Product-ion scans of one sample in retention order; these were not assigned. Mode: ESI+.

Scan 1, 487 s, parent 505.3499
{"ions": [[313.2576, 100], [395.3393, 99], [502.3486, 91], [181.1048, 86], [503.3927, 82], [101.0632, 77], [481.3571, 75], [333.1965, 69], [387.1708, 69], [503.3360, 68], [463.3104, 66], [251.1277, 60], [430.4327, 58], [177.1309, 57], [463.3751, 55], [464.3378, 55], [399.2635, 53], [249.1057, 52], [274.2678, 52], [215.1567, 49], [481.3872, 45], [467.2615, 43], [482.3717, 35], [367.0849, 31], [443.2281, 26], [161.8213, 23], [256.9216, 23], [491.5085, 21]]}

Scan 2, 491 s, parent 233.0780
{"ions": [[108.6758, 100], [81.8522, 95], [136.3695, 95], [209.2336, 95]]}

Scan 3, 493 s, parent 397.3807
{"ions": [[397.3845, 100], [395.3498, 25], [395.3758, 23], [165.1630, 20], [152.1373, 18], [305.3315, 17], [173.1389, 16], [175.1447, 15], [121.1049, 15], [149.1206, 14], [162.1307, 14], [107.0841, 13], [316.3094, 13], [159.0661, 12], [215.1733, 12], [95.0862, 11], [241.1958, 11], [254.0668, 11], [303.2726, 11], [377.3290, 11], [395.3067, 11], [105.0710, 11], [342.3134, 11], [279.0916, 10], [263.1965, 10], [313.2630, 10], [364.3042, 10], [263.2809, 9]]}

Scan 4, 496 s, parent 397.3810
{"ions": [[397.3849, 100], [161.1231, 31], [395.3599, 20], [109.0764, 18], [93.0652, 16], [275.2613, 15], [159.1049, 14], [257.1944, 13], [175.1453, 12], [229.2023, 12], [341.2317, 11], [284.2050, 11], [159.1204, 10], [196.9324, 10], [289.0295, 10], [287.2768, 10], [176.1524, 9], [139.0700, 9], [244.2151, 9], [299.2788, 9], [338.0633, 7], [247.2372, 7], [377.2740, 7], [203.1676, 7], [243.2064, 7], [288.2386, 6], [395.2904, 5], [377.3546, 4]]}

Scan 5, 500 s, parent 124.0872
{"ions": [[124.0878, 100], [124.3532, 5]]}

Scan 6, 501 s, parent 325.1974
{"ions": [[325.1942, 100], [205.1570, 22], [189.1217, 18], [135.1185, 17], [209.1965, 15], [97.0541, 14], [241.2165, 9], [199.1435, 9], [271.2370, 6], [141.0677, 5], [168.8343, 5], [269.2155, 4]]}

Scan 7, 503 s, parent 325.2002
{"ions": [[325.1956, 100], [185.1360, 18], [226.1379, 16], [227.1803, 15], [169.1299, 13], [306.1457, 13], [239.2913, 6], [122.9928, 5], [234.0441, 5]]}

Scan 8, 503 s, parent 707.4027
{"ions": [[707.3974, 100], [651.3337, 11], [365.1270, 11], [337.0993, 9], [297.0209, 7], [557.2990, 6], [505.2752, 6], [613.3506, 6], [296.9965, 5], [449.2185, 5], [315.0289, 5], [653.3297, 5], [427.1500, 4], [409.2876, 4], [115.0764, 4], [295.0191, 4], [117.0924, 4], [652.3503, 3], [579.2661, 3], [577.2141, 3], [298.0286, 3], [549.2714, 3], [654.3622, 3], [233.1608, 3], [233.1824, 3], [558.2548, 3], [366.1381, 3], [416.1433, 3]]}

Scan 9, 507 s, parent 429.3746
{"ions": [[427.3638, 100], [175.1186, 33], [163.0806, 22], [258.1764, 22], [253.1600, 20], [201.1692, 19], [97.0593, 19], [183.1260, 17], [269.1727, 17], [179.1234, 17], [333.2788, 16], [374.3478, 16], [383.3212, 16], [295.2513, 16], [316.2582, 16], [85.0604, 15], [283.1851, 15], [99.1212, 15], [409.3492, 15], [281.2138, 15], [245.1586, 14], [137.1317, 14], [411.3525, 13], [273.1819, 12], [190.1565, 11], [209.1321, 11], [191.1855, 11], [219.1539, 11]]}

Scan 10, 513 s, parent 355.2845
{"ions": [[355.2820, 100], [353.2832, 28], [336.3807, 15], [155.1785, 13], [199.1156, 12], [269.1916, 10], [335.2664, 9], [184.0502, 6]]}

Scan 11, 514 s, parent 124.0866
{"ions": [[124.0869, 100], [94.4070, 2]]}

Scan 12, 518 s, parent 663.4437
{"ions": [[663.4413, 100], [495.2608, 73], [551.3232, 69], [439.2017, 53], [383.1333, 35], [327.0757, 30], [607.3771, 30], [496.2665, 28], [552.3352, 15], [552.3018, 12], [251.0398, 12], [307.0985, 11], [329.0840, 9], [384.1310, 9], [497.2622, 9], [553.3179, 8], [328.0737, 8], [553.3535, 7], [307.1819, 6], [385.1027, 6], [385.1369, 6], [192.1194, 5], [179.1493, 5], [440.1897, 5], [496.3096, 5], [607.2800, 5], [285.0076, 5], [321.2307, 5]]}

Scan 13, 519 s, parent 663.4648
{"ions": [[663.4564, 100], [495.2631, 70], [551.3334, 45], [439.1945, 44], [607.3915, 29], [383.1401, 27], [496.2642, 26], [327.0785, 19], [440.2051, 15], [251.0481, 11], [552.3221, 10], [383.0775, 8], [384.1404, 7], [608.3877, 7], [497.2654, 7], [551.2311, 6], [328.0908, 6], [439.1151, 5], [607.3127, 5], [661.5062, 5], [231.1384, 5], [496.1582, 4], [328.0771, 4], [205.1194, 4], [211.1541, 4], [439.6900, 4], [385.1073, 4], [253.0953, 4]]}

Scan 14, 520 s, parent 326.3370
{"ions": [[201.1820, 100], [186.1868, 79], [237.8609, 78], [165.1280, 67], [269.1457, 67], [307.2580, 63]]}

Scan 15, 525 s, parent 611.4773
{"ions": [[423.3668, 100], [424.3582, 24], [423.3121, 23], [425.3776, 11], [609.4623, 6], [295.1942, 6], [287.2279, 6], [592.4099, 5], [197.0814, 5], [243.1948, 5], [181.0819, 5], [171.1026, 5], [185.0485, 4], [426.3612, 4], [215.1436, 4], [259.1757, 4], [249.0768, 4]]}

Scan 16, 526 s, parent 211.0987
{"ions": [[149.0612, 100], [105.0344, 51], [193.0990, 33], [193.1221, 31], [175.1490, 25], [153.0917, 24], [99.0506, 24], [176.1061, 21], [157.1026, 19], [193.1604, 19], [175.1104, 19], [150.0578, 16], [195.1291, 16], [194.1292, 15], [101.0583, 14], [126.0891, 6]]}

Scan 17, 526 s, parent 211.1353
{"ions": [[99.0454, 100], [149.0592, 97], [106.0364, 83], [101.0586, 70], [175.0745, 66], [105.0323, 65], [193.9534, 64], [181.1252, 57], [93.0868, 23]]}

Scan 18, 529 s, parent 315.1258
{"ions": [[149.0631, 100], [150.0623, 43], [281.1851, 19], [159.0981, 17], [151.1489, 16], [313.1451, 13], [149.0249, 10], [105.0329, 8], [127.8743, 5], [219.0834, 5], [259.7073, 5], [292.2779, 5]]}

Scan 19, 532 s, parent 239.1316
{"ions": [[163.0735, 100], [164.0757, 31], [159.0882, 22], [181.1239, 19], [165.0358, 8]]}

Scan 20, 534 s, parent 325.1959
{"ions": [[325.1981, 100], [210.1915, 18], [270.9636, 16], [127.1191, 16], [279.1543, 14], [323.2347, 11], [323.1602, 11], [241.0418, 10], [213.0527, 9], [115.1167, 9], [228.8826, 8], [263.2629, 7], [309.2320, 7], [265.2307, 4], [312.7798, 4]]}

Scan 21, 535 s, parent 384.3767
{"ions": [[384.3820, 100], [97.0950, 10], [171.0750, 10], [100.0790, 9], [137.1302, 9], [341.2929, 9], [282.2778, 8], [81.0685, 8], [339.3391, 8], [268.2070, 8], [366.3897, 7], [135.1272, 6], [250.0536, 6], [232.1625, 6], [111.1195, 6], [367.3408, 5], [139.1446, 5], [177.1585, 4], [348.3335, 4], [258.1282, 3], [311.0014, 3], [365.3559, 2]]}

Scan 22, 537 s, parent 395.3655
{"ions": [[395.3608, 100], [227.1822, 26], [173.1400, 23], [97.0985, 20], [301.2651, 20], [361.2194, 19], [393.2725, 19], [123.0961, 18], [354.2723, 18], [217.1776, 17], [167.1516, 16], [175.1516, 16], [179.0366, 16], [287.2578, 16], [145.1034, 15], [227.2077, 15], [225.1329, 15], [377.2956, 13], [133.1044, 12], [200.1488, 12], [201.1464, 12], [213.1727, 12], [255.2098, 11], [247.2379, 10], [379.3775, 10], [393.1971, 8], [157.0725, 8], [375.3593, 8]]}

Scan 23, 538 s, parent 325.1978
{"ions": [[325.2011, 100], [233.1912, 23], [181.0233, 20], [269.1219, 20], [208.0949, 14], [295.1586, 13], [210.1664, 11], [277.8405, 7]]}

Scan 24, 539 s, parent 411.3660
{"ions": [[411.3703, 100], [409.3805, 45], [175.1012, 33], [409.3405, 25], [197.0849, 22], [171.0834, 21], [153.1585, 20], [104.0635, 20], [253.1959, 16], [204.1494, 15], [395.3628, 15], [121.0797, 13], [287.2443, 13], [297.2702, 13], [396.3814, 13], [268.1500, 10], [407.0334, 7], [285.1750, 6], [300.2406, 6], [250.0367, 4]]}

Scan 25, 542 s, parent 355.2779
{"ions": [[355.2828, 100], [151.1081, 15], [353.0291, 12], [353.2724, 12], [239.0751, 12], [153.1624, 11], [315.2597, 10], [237.8223, 5]]}

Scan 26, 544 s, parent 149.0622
{"ions": [[149.0632, 100], [105.0375, 34]]}

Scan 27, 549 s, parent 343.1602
{"ions": [[163.0753, 100], [164.0762, 22], [325.2156, 11], [199.0690, 10], [105.0339, 8], [209.0825, 8], [341.3474, 8], [326.1003, 7], [341.2101, 6]]}

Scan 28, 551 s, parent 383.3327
{"ions": [[383.3329, 100], [81.0742, 14], [135.0564, 13], [154.0766, 13], [161.0992, 13], [191.1736, 12], [163.1128, 12], [339.2957, 12], [381.3637, 11], [163.1583, 11], [193.1973, 11], [363.2159, 11], [175.1539, 10], [381.1059, 9], [381.2828, 9], [83.0875, 9], [111.1174, 9], [253.1976, 9], [183.1123, 8], [331.3252, 8], [341.0583, 8], [259.2057, 7], [95.0770, 4], [223.8058, 4], [162.8961, 4], [325.1648, 3]]}

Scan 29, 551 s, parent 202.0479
{"ions": [[202.0465, 100], [182.0446, 16], [143.0503, 5]]}

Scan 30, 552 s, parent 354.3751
{"ions": [[354.3736, 100], [127.1446, 8], [208.2198, 7], [198.8536, 6], [88.0772, 5], [331.2979, 5], [256.2684, 5], [332.3050, 5], [352.3473, 4], [323.1990, 3], [338.3496, 3], [352.3781, 3], [127.8707, 3], [302.7467, 2], [352.1913, 1]]}

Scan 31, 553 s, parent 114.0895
{"ions": [[114.0925, 100], [84.8306, 3]]}

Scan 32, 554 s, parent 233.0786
{"ions": [[233.0810, 100], [151.1017, 21]]}

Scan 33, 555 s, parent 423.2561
{"ions": [[180.9836, 100], [367.1911, 75], [238.0614, 39], [349.1700, 37], [237.0441, 35], [406.3425, 33], [423.2540, 23], [199.1548, 20], [205.1476, 20], [201.1581, 17], [159.1202, 17], [177.1446, 17], [207.1751, 17], [365.1009, 17], [237.0809, 16], [293.0453, 16], [271.2276, 15], [393.3397, 15], [189.1550, 14], [313.3016, 14], [198.9966, 14], [293.0670, 14], [330.2599, 14], [293.1171, 13], [407.3698, 13], [203.1528, 12], [368.1938, 12], [294.2100, 11]]}

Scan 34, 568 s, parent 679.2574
{"ions": [[365.1336, 100], [366.1404, 29], [337.1053, 27], [283.2590, 19], [284.2664, 15], [676.5991, 14], [677.5278, 11], [676.6362, 9], [365.0673, 9], [338.1067, 8], [367.1463, 7], [284.2411, 7], [677.5983, 6], [366.0936, 6], [367.0951, 4], [676.5284, 4]]}

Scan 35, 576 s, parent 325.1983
{"ions": [[207.1073, 100], [307.2312, 90], [141.0789, 76], [173.1104, 74], [253.1862, 64], [267.1591, 50], [289.2567, 31], [307.7270, 19]]}

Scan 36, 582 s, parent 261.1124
{"ions": [[261.1085, 100], [86.0240, 9], [259.1170, 7], [243.1293, 6], [233.0348, 5]]}

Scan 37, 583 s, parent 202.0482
{"ions": [[202.0472, 100], [87.0279, 22], [151.9869, 15]]}

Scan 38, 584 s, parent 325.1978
{"ions": [[205.1265, 100], [307.1959, 93], [310.1718, 79], [291.1785, 77], [213.0747, 71], [265.1182, 71], [268.1559, 41]]}

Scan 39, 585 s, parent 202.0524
{"ions": [[114.0390, 100], [175.1011, 98], [162.0703, 67], [180.9797, 67]]}

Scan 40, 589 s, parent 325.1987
{"ions": [[325.1959, 100], [150.0642, 14], [177.1176, 14], [281.0508, 12], [308.1688, 12], [270.1199, 11], [323.1313, 11], [279.9136, 9], [289.2567, 5]]}

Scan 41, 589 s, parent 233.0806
{"ions": [[233.0785, 100], [233.0422, 15], [233.0007, 4]]}

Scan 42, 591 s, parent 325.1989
{"ions": [[325.1962, 100], [242.1142, 9], [207.1790, 9], [323.1838, 8], [196.9665, 7], [269.1201, 7], [178.0318, 2], [212.7728, 2]]}

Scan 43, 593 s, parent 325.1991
{"ions": [[325.1965, 100], [179.0687, 7], [264.1639, 5], [323.1445, 5], [212.9750, 4], [249.2232, 3], [314.3589, 2]]}

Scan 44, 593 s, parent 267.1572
{"ions": [[115.0640, 100], [249.1546, 82]]}

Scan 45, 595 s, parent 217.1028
{"ions": [[217.1068, 100], [80.9499, 16], [199.1556, 15], [90.9813, 8], [97.0849, 6]]}

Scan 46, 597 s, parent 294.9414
{"ions": [[226.9483, 100], [158.9653, 65], [238.1071, 17], [199.9982, 14], [222.9507, 10], [293.1610, 9]]}

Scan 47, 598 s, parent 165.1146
{"ions": [[165.1137, 100], [144.0006, 19], [162.0039, 18], [142.9654, 17], [155.9759, 16], [125.9597, 14], [138.9900, 14], [156.9492, 14], [141.9407, 13], [107.0631, 10], [124.0884, 10], [134.9647, 10], [149.0937, 6]]}

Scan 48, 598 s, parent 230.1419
{"ions": [[230.1406, 100], [105.0314, 11], [183.9706, 8], [210.9241, 7], [106.0235, 4], [143.9917, 4], [188.0912, 4], [214.1226, 4], [136.9628, 4], [189.0860, 4], [84.9623, 4], [224.8995, 3], [119.9607, 3], [156.8940, 2], [187.9888, 2], [190.1044, 2], [132.8504, 1]]}

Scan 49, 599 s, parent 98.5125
{"ions": [[88.0052, 100], [84.9437, 60], [82.0747, 21]]}

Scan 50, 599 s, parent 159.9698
{"ions": [[159.9708, 100], [114.9446, 32], [97.9638, 29], [113.9671, 29], [117.9534, 28], [116.9539, 27], [108.9829, 25], [118.9626, 24], [135.9443, 23], [131.9755, 19], [125.9601, 15], [146.9631, 9]]}

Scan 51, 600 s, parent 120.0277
{"ions": [[117.9276, 100], [111.9717, 83]]}

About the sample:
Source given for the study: environmental samples
Instrument: maXis
Sample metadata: material: soil swab near human cadaver; setting: semi-arid steppe facility; method: reverse phase C18, positive ESI, maXis II; treatment: cadaver decomposition
Title: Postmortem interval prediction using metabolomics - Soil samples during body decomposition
